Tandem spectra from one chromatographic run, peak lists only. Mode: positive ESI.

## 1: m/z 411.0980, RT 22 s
Product m/z  Relative %
69.0451  6
101.0085  6
119.0189  11
143.0191  25
155.0187  6
167.0190  6
169.0346  19
179.0188  7
185.0293  10
187.0450  11
197.0298  7
227.0399  8
245.0508  100
246.0529  20
263.0615  55
264.0634  11
305.0721  64
306.0739  14
307.0702  5
365.0931  6
383.1043  7
411.0983  7

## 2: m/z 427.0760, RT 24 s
Product m/z  Relative %
91.8905  4
98.9753  7
143.0015  4
158.9965  12
170.9964  23
185.0122  9
189.0070  7
194.9965  5
201.0072  9
213.0071  4
219.0178  14
237.0287  5
261.0284  100
262.0317  10
279.0390  85
280.0421  7
307.0343  9
321.0494  25
322.0531  3

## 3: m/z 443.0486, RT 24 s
Product m/z  Relative %
174.9689  25
186.9689  8
198.9689  22
210.9690  11
216.9797  10
228.9794  5
234.9904  9
240.9795  3
277.0007  100
278.0036  9
289.0006  6
295.0110  4
337.0218  9
397.0432  14

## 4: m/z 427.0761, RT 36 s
Product m/z  Relative %
51.8952  4
60.9440  5
90.9690  6
114.8938  7
158.9964  10
170.9965  21
182.9970  7
185.0117  8
189.0072  11
193.9133  6
219.0177  13
224.9260  7
225.8250  8
261.0282  100
262.0328  7
279.0390  88
282.2184  7
321.0499  20

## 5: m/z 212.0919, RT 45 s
Product m/z  Relative %
61.0686  34
80.0499  39
81.0700  62
83.0219  37
83.0492  40
88.0758  97
93.0698  37
97.0649  49
111.0442  44
121.0650  49
134.0604  60
149.0965  41
152.0707  37
157.0761  50
166.0861  41
175.8502  37
185.0714  53
194.0815  61
196.0968  54
197.1171  34
205.9271  38
212.0921  100

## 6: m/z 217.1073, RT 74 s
Product m/z  Relative %
55.0548  11
80.9481  13
81.0337  19
83.0494  17
89.0598  10
95.0492  9
95.0857  7
101.0597  15
111.0442  68
112.0476  7
123.0805  8
127.0753  9
129.0548  23
155.0704  100
156.0740  8
173.0810  84
175.0865  12
181.0857  7
183.1016  11
199.0880  8
199.0968  17
217.1070  64

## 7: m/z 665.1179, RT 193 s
Product m/z  Relative %
53.0239  6
226.0266  7
241.8537  8
242.9004  11
246.7753  8
302.2134  8
355.0449  100
356.0485  16

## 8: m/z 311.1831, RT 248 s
Product m/z  Relative %
60.9759  5
74.0968  7
74.9799  5
84.1150  5
107.0855  6
150.0723  5
156.0116  11
186.0381  7
278.0340  5
311.1829  100

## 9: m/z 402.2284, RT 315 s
Product m/z  Relative %
133.0648  100
134.0682  10
251.1281  15
283.2634  13
359.8677  3

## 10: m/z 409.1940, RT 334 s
Product m/z  Relative %
89.0598  3
90.9768  5
149.0235  3
191.1543  19
235.1442  4
263.1391  7
281.1498  3
341.2067  100
342.2101  20

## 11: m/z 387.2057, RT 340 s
Product m/z  Relative %
56.9653  4
112.9911  4
131.0016  4
149.0122  4
166.0614  3
168.0532  8
267.1628  19
268.1667  5
285.1738  100
286.1768  17
303.1844  55
304.1876  7
308.1899  3
341.2005  15
342.2036  4
387.2053  16

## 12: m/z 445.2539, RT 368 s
Product m/z  Relative %
90.9768  36
91.8911  3
377.2666  100
378.2701  26

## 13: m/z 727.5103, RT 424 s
Product m/z  Relative %
207.0653  13
256.1334  41
260.1285  18
274.1440  12
284.1283  100
285.1317  20
286.1441  54
302.1389  76
303.1419  17
312.1233  32
314.1392  24
330.1339  84
331.1369  18
332.1501  21
348.1445  41
358.1288  20
358.2020  20
376.1397  49
386.1967  28
394.1498  51
404.2073  18
450.2127  14

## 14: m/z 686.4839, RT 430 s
Product m/z  Relative %
187.0756  51
189.0912  17
215.0704  88
219.0657  26
233.0811  55
235.0969  20
243.0653  36
261.0761  51
261.1486  21
263.0916  28
275.1278  19
279.0868  29
289.1436  81
307.0816  28
317.1385  89
325.0923  36
335.1490  31
363.2171  46
381.1553  28
391.2118  100
392.2156  21
437.2173  20

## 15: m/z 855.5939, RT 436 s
Product m/z  Relative %
310.1437  31
328.1542  12
330.1706  8
338.1387  40
339.1416  16
340.1537  13
356.1496  36
366.1327  8
374.1597  16
384.1445  58
385.1482  12
402.1551  100
403.1592  14
420.1653  14
430.1498  18
440.2068  11
448.1608  45
449.1647  7
458.2177  21
459.2228  8
504.2228  20
514.2797  8

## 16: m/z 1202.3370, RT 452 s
Product m/z  Relative %
73.0471  75
91.0575  91
91.8920  10
149.0451  48
167.0556  61
221.0848  41
225.0430  56
227.0222  10
239.0952  75
281.0512  16
285.0104  28
286.1890  6
295.1032  9
299.0619  100
300.0636  8
341.0161  7
344.9740  10
355.0701  49
359.0288  29
429.0889  10
561.0770  7
634.6887  7

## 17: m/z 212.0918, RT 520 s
Product m/z  Relative %
55.9349  32
65.0878  25
69.0704  34
81.0701  39
85.0286  40
88.0758  100
95.0854  53
96.0807  46
97.0647  33
107.0856  40
107.1378  33
109.1011  50
111.0442  77
130.9850  30
151.9396  32
153.0908  41
185.0706  35
194.0810  91
212.0919  91

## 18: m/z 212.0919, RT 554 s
Product m/z  Relative %
81.0703  39
83.0857  42
85.0286  34
88.0759  99
89.0599  34
95.0856  69
107.0857  54
111.0443  81
114.0551  32
134.0603  53
135.1170  32
145.0493  33
149.0714  69
153.0549  35
170.1184  52
184.0872  34
185.0711  48
194.0810  72
195.0766  60
195.1227  40
200.1341  36
212.0919  100

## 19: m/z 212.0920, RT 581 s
Product m/z  Relative %
67.0547  28
69.0702  31
81.0338  43
83.0492  31
88.0759  89
89.0598  31
93.0700  36
95.0856  54
107.0858  44
109.0650  32
111.0442  42
121.1014  33
134.0600  33
147.1168  34
148.0759  58
149.1324  44
153.0914  40
177.0913  35
185.0714  30
194.0813  100
195.0762  32
212.0915  40

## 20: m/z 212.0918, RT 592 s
Product m/z  Relative %
83.0218  60
85.0286  51
88.0759  87
93.0699  58
95.0492  34
95.0855  64
97.0648  37
97.1013  36
109.1013  39
110.1363  31
111.0441  80
121.1014  38
130.0652  37
134.0604  67
148.0760  70
149.0715  41
167.1077  33
185.0714  57
194.0813  100
195.0660  29
195.1230  42
212.0919  75

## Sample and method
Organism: Homo sapiens
Acquired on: Q Exactive
Material: human milk
MassIVE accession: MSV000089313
